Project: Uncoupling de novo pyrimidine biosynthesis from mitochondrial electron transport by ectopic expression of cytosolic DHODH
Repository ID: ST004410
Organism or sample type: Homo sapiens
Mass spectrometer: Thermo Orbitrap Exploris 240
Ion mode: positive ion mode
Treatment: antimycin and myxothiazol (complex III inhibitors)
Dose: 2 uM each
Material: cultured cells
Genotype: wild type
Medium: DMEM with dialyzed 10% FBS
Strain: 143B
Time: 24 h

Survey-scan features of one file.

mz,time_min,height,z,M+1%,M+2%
429.101,6.28,1.3e5,-,-,-
107.049,6.28,9.5e4,-,-,-
380.301,6.28,9.1e4,-,-,-
720.020,6.28,8.7e4,-,-,-
119.049,6.29,5.8e5,1,12,-
248.124,6.29,1.3e5,-,-,-
218.114,6.29,8.4e4,-,-,-
122.081,6.31,9.4e5,1,5,-
79.008,6.31,2.6e5,-,-,-
79.452,6.31,2.4e5,-,-,-
275.135,6.31,1.5e5,-,-,-
180.087,6.31,1.4e5,-,-,-
597.112,6.31,9.4e4,-,-,-
213.092,6.31,9.3e4,-,-,-
95.049,6.31,6.9e4,-,-,-
244.118,6.31,6.8e4,-,-,-
428.132,6.31,5.9e4,-,-,-
147.044,6.32,1.1e6,1,13,-
212.090,6.32,1.6e5,-,-,-
124.047,6.32,1.3e5,-,-,-
213.101,6.32,9.0e4,-,-,-
214.099,6.34,2.3e5,-,-,-
147.044,6.35,9.3e5,1,15,-
146.118,6.35,2.7e5,-,-,-
148.097,6.35,9.6e4,-,-,-
121.065,6.35,6.8e4,-,-,-
182.087,6.37,5.5e5,-,-,-
575.130,6.37,5.5e5,1,22,13
182.077,6.37,5.2e5,-,-,-
212.102,6.37,2.1e5,-,-,-
182.090,6.37,1.4e5,-,-,-
214.102,6.37,7.2e4,-,-,-
85.028,6.37,6.8e4,-,-,-
378.133,6.38,3.0e5,-,-,-
182.089,6.38,1.9e5,-,-,-
79.674,6.38,1.8e5,-,-,-
165.058,6.38,1.4e5,-,-,-
261.144,6.38,1.2e5,-,-,-
247.129,6.40,1.6e5,-,-,-
631.050,6.40,6.0e4,-,-,-
